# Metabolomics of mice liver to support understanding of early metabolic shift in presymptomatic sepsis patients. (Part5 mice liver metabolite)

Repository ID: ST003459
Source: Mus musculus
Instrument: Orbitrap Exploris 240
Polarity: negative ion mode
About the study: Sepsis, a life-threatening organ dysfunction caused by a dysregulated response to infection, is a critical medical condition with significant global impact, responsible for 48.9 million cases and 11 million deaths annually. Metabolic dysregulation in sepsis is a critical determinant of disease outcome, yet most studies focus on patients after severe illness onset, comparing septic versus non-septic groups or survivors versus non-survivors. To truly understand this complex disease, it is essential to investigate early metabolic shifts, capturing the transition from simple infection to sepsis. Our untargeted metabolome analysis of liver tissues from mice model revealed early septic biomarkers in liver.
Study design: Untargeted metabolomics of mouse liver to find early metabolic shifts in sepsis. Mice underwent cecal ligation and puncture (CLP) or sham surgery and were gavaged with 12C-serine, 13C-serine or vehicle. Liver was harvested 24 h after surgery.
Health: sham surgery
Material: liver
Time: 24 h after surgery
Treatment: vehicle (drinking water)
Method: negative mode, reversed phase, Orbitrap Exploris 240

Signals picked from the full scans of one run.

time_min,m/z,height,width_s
8.02,214.880,3.5e4,6
8.03,331.249,2.2e5,3
8.03,219.951,8.3e4,10
8.03,473.996,6.9e4,7
8.03,207.968,5.0e4,29
8.03,544.818,4.1e4,71
8.03,200.859,4.0e4,9
8.04,462.889,8.1e4,22
8.04,624.755,3.9e4,49
8.05,243.160,1.6e5,3
8.05,429.988,1.1e5,3
8.05,194.082,8.9e4,3
8.05,324.835,5.7e4,39
8.05,754.740,5.7e4,52
8.05,747.692,4.8e4,52
8.05,186.934,3.8e4,22
8.05,483.792,3.6e4,12
8.06,462.805,1.0e5,90
8.06,686.752,8.7e4,56
8.06,622.707,6.5e4,55
8.06,624.707,4.6e4,50
8.07,349.836,1.9e5,66
8.07,622.761,5.6e4,56
8.07,484.834,5.3e4,66
8.07,604.792,4.2e4,47
8.07,464.803,3.9e4,85
8.08,435.206,7.4e4,3
8.08,406.847,5.9e4,47
8.09,601.323,1.1e5,3
8.09,102.934,7.7e4,7
8.09,191.932,5.4e4,18
8.10,334.010,2.0e5,3
8.10,344.038,1.3e5,3
8.10,362.049,1.0e5,3
8.10,371.983,6.3e4,3
8.10,403.021,5.5e4,3
8.10,669.749,4.1e4,68
8.10,117.000,3.8e4,14
8.10,463.890,3.3e4,10
8.11,227.165,1.3e5,3
8.11,394.085,8.1e4,3
8.11,346.054,6.0e4,3
8.11,505.801,4.5e4,52
8.11,508.874,4.5e4,45
8.13,404.114,4.6e4,4
8.13,608.735,3.4e4,9
8.14,411.306,1.2e5,3
8.14,224.909,5.0e4,34
8.15,170.910,6.1e4,55
8.15,260.917,5.1e4,50
8.17,338.874,2.2e5,3
8.17,515.823,2.1e5,4
8.17,498.784,1.5e5,3
8.17,527.808,1.3e5,5
8.17,238.937,1.3e5,49
8.17,521.774,1.1e5,72
8.17,219.951,1.0e5,12
8.17,233.861,9.6e4,56
8.17,102.934,7.6e4,6
8.17,262.858,6.9e4,6
8.17,660.824,4.4e4,60
8.17,163.978,4.4e4,64
8.17,158.939,4.3e4,51
8.17,342.824,4.2e4,4
8.17,678.797,4.0e4,38
8.17,550.799,3.8e4,9
8.17,105.017,3.4e4,7
8.18,473.836,8.4e4,76
8.18,209.919,5.0e4,8
8.18,155.897,4.7e4,93
8.18,324.908,3.8e4,35
8.18,616.768,3.7e4,11
8.18,390.871,3.7e4,15
8.18,84.991,3.4e4,22
8.19,223.900,9.7e4,13
8.19,191.860,6.2e4,8
8.19,295.137,5.3e4,8
8.19,305.860,3.9e4,45
8.20,302.912,5.7e4,44
8.20,593.796,5.0e4,57
8.20,519.778,3.9e4,24
8.21,592.836,6.6e4,65
8.21,162.893,5.4e4,49
8.21,417.848,3.5e4,5
8.22,243.890,1.9e5,64
8.22,250.884,5.9e4,12
8.22,619.767,5.2e4,13
8.22,172.909,4.5e4,56
8.22,242.082,4.0e4,3
8.22,327.906,3.9e4,58
8.22,617.768,3.9e4,28
8.22,178.904,3.7e4,40
8.22,541.824,3.6e4,47
8.22,302.874,3.4e4,27
8.22,363.882,3.4e4,7
8.23,378.918,1.0e5,78
8.23,446.906,6.2e4,24
8.24,476.776,1.8e5,92
8.24,620.764,1.1e5,76
8.26,554.720,8.1e4,70
8.26,309.857,3.8e4,14
8.26,104.929,3.6e4,51
8.27,256.867,4.0e4,58
8.27,276.896,3.6e4,10
8.28,470.979,1.2e5,3
8.28,456.006,9.7e4,3
8.28,525.988,7.4e4,3
8.28,102.934,7.3e4,5
8.28,523.774,5.1e4,13
8.28,141.913,4.2e4,64
8.29,173.909,7.4e4,41
8.29,678.797,4.0e4,8
8.29,227.901,3.7e4,8
8.29,288.936,3.4e4,13
8.29,520.910,3.3e4,6
8.30,388.874,1.4e5,70
8.30,471.837,7.4e4,53
8.30,348.839,3.7e4,43
8.30,576.862,3.6e4,22
8.30,612.805,3.5e4,4
8.31,219.951,8.4e4,11
8.31,275.906,7.2e4,70
8.31,93.909,5.8e4,40
8.31,197.902,5.4e4,48
8.31,257.176,4.6e4,3
8.31,860.677,3.3e4,16
8.32,180.906,8.0e4,52
8.32,237.873,6.0e4,9
8.32,556.764,4.8e4,74
8.33,214.867,1.2e5,60
8.33,488.829,6.9e4,68
8.33,295.882,4.5e4,32
8.33,343.893,3.4e4,76
8.33,539.825,3.4e4,14
8.34,123.902,2.1e5,58
8.34,83.931,4.0e4,9
8.34,117.000,3.9e4,18
8.34,132.923,3.6e4,5
8.34,292.883,3.5e4,7
8.35,220.896,9.8e4,61
8.35,210.867,8.0e4,26
8.35,206.855,7.2e4,37
8.35,530.867,6.3e4,34
8.35,294.880,5.1e4,53
8.35,458.862,4.4e4,36
8.35,744.785,3.7e4,20
8.35,174.865,3.3e4,21
8.37,183.848,2.1e5,63
8.37,161.850,1.1e5,46
8.37,371.901,8.7e4,78
8.37,289.895,4.6e4,38
8.37,530.792,4.1e4,15
8.37,174.926,3.8e4,35
8.37,305.870,3.7e4,40
8.37,240.855,3.4e4,14
8.37,488.808,3.3e4,22
8.37,621.766,3.3e4,11
8.38,121.923,3.5e4,27
8.38,594.839,3.3e4,12
8.39,602.793,9.1e4,61
8.39,271.893,8.9e4,45
8.39,514.893,5.6e4,66
8.39,237.931,5.5e4,62
8.39,238.858,4.3e4,66
8.39,119.033,3.6e4,16
8.40,524.849,1.1e5,61
8.40,536.805,6.0e4,39
8.40,330.899,3.6e4,51
8.41,219.950,8.1e4,5
8.41,437.222,5.0e4,3
8.41,294.954,4.9e4,52
8.41,165.844,4.6e4,62
8.42,218.952,3.4e4,11
8.42,263.866,3.3e4,13
8.43,328.213,2.0e5,3
8.43,146.931,5.8e4,60
8.43,393.894,5.6e4,66
8.43,286.051,5.1e4,3
8.43,394.817,3.6e4,39
8.43,187.842,3.5e4,18
8.43,162.934,3.4e4,22
8.44,507.876,4.0e4,47
8.44,188.888,3.6e4,37
8.44,673.742,3.3e4,10
8.45,223.901,1.2e5,20
8.45,195.874,9.6e4,67
8.45,114.918,9.3e4,58
8.46,299.234,9.4e4,3
8.46,199.887,5.5e4,60
8.46,88.933,4.9e4,58
8.47,102.934,7.8e4,13
8.47,256.921,3.3e4,6
8.47,611.717,3.3e4,7
8.49,316.801,7.9e4,46
8.49,556.817,4.0e4,61
8.49,201.911,3.3e4,4
8.50,387.287,7.3e4,3
8.50,190.934,6.8e4,45
8.50,281.902,6.7e4,47
8.50,161.894,5.0e4,58
8.50,209.919,4.3e4,8
8.50,330.827,3.7e4,15
8.50,624.755,3.5e4,19
8.51,333.135,2.2e5,3
8.51,350.125,1.6e5,3
8.51,401.123,9.2e4,3
8.51,411.078,6.1e4,3
8.51,204.018,5.1e4,55
8.51,346.864,4.6e4,60
8.51,573.788,3.5e4,8
8.52,792.690,9.2e4,70
8.52,247.902,8.6e4,56
8.52,172.894,6.0e4,20
8.52,235.858,5.7e4,55
8.52,165.933,5.0e4,58
8.52,489.825,4.7e4,60
8.52,124.891,3.8e4,7
8.52,221.842,3.4e4,31
8.53,169.925,2.3e5,60
8.53,157.899,2.2e5,61
8.53,219.863,1.5e5,57
8.53,91.912,1.4e5,51
8.53,150.877,1.4e5,58
8.53,236.929,1.4e5,60
8.53,230.843,1.1e5,51
8.53,283.856,6.4e4,18
8.53,193.857,6.0e4,55
8.53,212.911,5.9e4,13
8.53,147.947,5.1e4,26
8.53,198.932,4.6e4,67
8.53,251.938,4.3e4,48
8.53,200.859,4.0e4,5
8.53,216.870,3.7e4,25
8.53,266.896,3.6e4,54
8.53,132.923,3.5e4,11
8.53,292.883,3.4e4,5
8.53,497.167,3.3e4,5
8.53,407.879,3.3e4,13
8.54,158.908,2.2e5,60
8.54,279.905,2.1e5,46
8.54,303.913,1.3e5,59
8.54,229.874,1.1e5,65
8.54,176.909,9.6e4,45
8.54,511.793,7.3e4,20
8.54,439.888,5.6e4,15
8.54,178.911,4.8e4,21
8.54,778.712,4.0e4,7
8.55,131.952,8.9e4,59
8.55,245.887,7.6e4,62
8.55,190.888,5.5e4,21
8.55,324.881,4.8e4,69
8.55,519.779,4.1e4,5
8.55,270.971,4.0e4,64
8.55,182.902,3.4e4,30
8.55,306.908,3.4e4,15
8.55,480.793,3.3e4,4
8.56,365.140,1.5e5,8
8.56,123.878,9.4e4,58
8.56,102.933,8.0e4,4
8.56,222.950,7.9e4,50
8.56,443.084,6.5e4,7
8.56,433.128,6.1e4,9
8.56,382.130,6.0e4,6
8.56,222.901,4.6e4,36
8.56,511.071,4.5e4,7
8.56,126.874,4.1e4,50
8.56,384.874,3.8e4,6
8.56,127.942,3.6e4,20
8.56,187.098,3.5e4,5
8.56,75.009,3.4e4,7
8.57,269.877,5.4e4,42
8.57,106.944,5.3e4,22
8.57,436.132,5.0e4,25
8.57,579.059,3.7e4,6
8.58,226.892,1.8e5,57
8.58,207.976,6.8e4,39
8.58,209.923,6.7e4,31
8.58,465.787,5.3e4,30
8.58,309.153,4.1e4,9
8.60,252.916,2.0e5,55
8.60,240.872,1.3e5,57
8.60,293.885,1.1e5,43
8.60,209.834,1.1e5,46
8.60,223.900,1.0e5,15
8.60,213.873,8.2e4,56
8.60,136.902,6.0e4,41
8.60,184.856,5.7e4,58
8.60,534.781,5.6e4,49
8.60,121.905,5.5e4,14
8.60,183.856,4.3e4,66
8.60,83.931,3.6e4,8
8.61,327.831,5.4e4,14
8.61,524.775,4.3e4,52
8.61,538.801,3.4e4,9
8.62,233.155,5.9e4,4
8.62,305.860,4.4e4,9
8.62,766.695,3.4e4,22
8.63,219.950,9.1e4,16
8.63,171.879,4.2e4,57
8.63,647.046,4.2e4,6
8.63,149.004,3.7e4,24
8.64,219.846,5.5e4,40
8.64,205.883,4.5e4,52
8.64,616.768,3.8e4,16
8.64,130.984,3.7e4,39
8.64,417.849,3.4e4,17
8.64,133.904,3.3e4,60
8.65,102.933,7.8e4,9
8.65,121.923,3.7e4,14
8.65,538.826,3.3e4,24
8.66,608.810,1.1e5,81
8.66,219.951,8.9e4,11
8.66,216.864,8.0e4,49
8.66,670.780,7.8e4,16
8.66,486.786,4.5e4,71
8.66,103.920,4.4e4,42
8.66,204.897,4.0e4,64
8.66,474.193,3.6e4,15
8.67,242.887,7.5e4,50
8.67,586.818,5.2e4,37
8.67,199.900,4.6e4,63
8.67,171.886,4.6e4,41
8.67,738.767,4.3e4,25
8.67,679.705,3.8e4,14
8.67,474.781,3.8e4,70
8.67,257.920,3.7e4,13
8.68,458.161,1.0e5,3
8.68,448.132,8.2e4,3
8.68,589.762,6.8e4,14
8.69,228.846,1.8e5,43
8.69,143.935,1.8e5,59
8.69,133.907,1.6e5,57
8.69,129.867,1.5e5,45
8.69,163.847,1.3e5,51
8.69,159.897,1.2e5,61
8.69,443.831,1.2e5,74
8.69,223.902,8.8e4,9
8.69,212.911,8.6e4,3
8.69,122.894,8.5e4,58
8.69,134.895,8.4e4,3
8.69,200.859,6.4e4,3
8.69,228.908,6.3e4,39
8.69,446.161,5.2e4,60
8.69,241.914,4.5e4,6
8.69,209.919,4.4e4,9
8.69,285.853,4.1e4,19
8.69,201.867,3.9e4,7
8.69,284.878,3.8e4,6
8.69,302.874,3.8e4,7
8.69,174.926,3.8e4,7
8.69,576.862,3.8e4,12
8.69,271.874,3.7e4,6
8.69,793.690,3.3e4,10
8.69,673.742,3.3e4,9
8.71,253.919,1.6e5,66
8.71,226.900,8.2e4,60
8.71,526.851,6.3e4,28
8.71,548.799,5.2e4,8
8.71,496.790,4.7e4,55
8.71,410.812,4.1e4,45
8.71,288.937,3.7e4,9
8.72,123.902,1.7e5,6
8.72,656.715,9.2e4,21
8.72,136.906,3.4e4,15
8.73,263.866,4.4e4,13
8.73,87.925,3.6e4,38
8.74,618.764,2.0e5,77
8.74,404.846,1.6e5,68
8.74,174.908,6.6e4,56
8.74,610.810,5.1e4,72
8.74,458.862,4.1e4,18
8.74,227.901,3.9e4,25
8.74,160.893,3.9e4,60
8.75,534.805,1.5e5,56
8.75,724.703,5.8e4,17
8.75,657.749,4.9e4,70
8.75,318.798,4.7e4,70
8.75,175.910,4.4e4,62
8.75,105.017,3.5e4,12
8.75,136.984,3.4e4,16
8.76,184.890,4.0e4,5
8.77,388.155,7.8e4,3
8.77,414.851,3.3e4,9
8.78,159.916,1.6e5,68
8.78,349.867,7.7e4,18
8.78,755.181,5.9e4,5
8.78,294.869,4.0e4,62
8.79,559.176,1.8e5,5
8.79,527.275,1.6e5,5
8.79,255.929,1.5e5,7
8.79,265.148,1.2e5,5
8.79,692.204,9.0e4,5
8.79,544.204,8.8e4,5
8.79,187.098,6.0e4,7
8.79,554.196,5.8e4,3
8.79,555.195,5.6e4,3
8.79,729.182,5.0e4,3
8.79,141.936,4.7e4,7
8.79,147.939,4.4e4,73
8.79,100.953,3.7e4,22
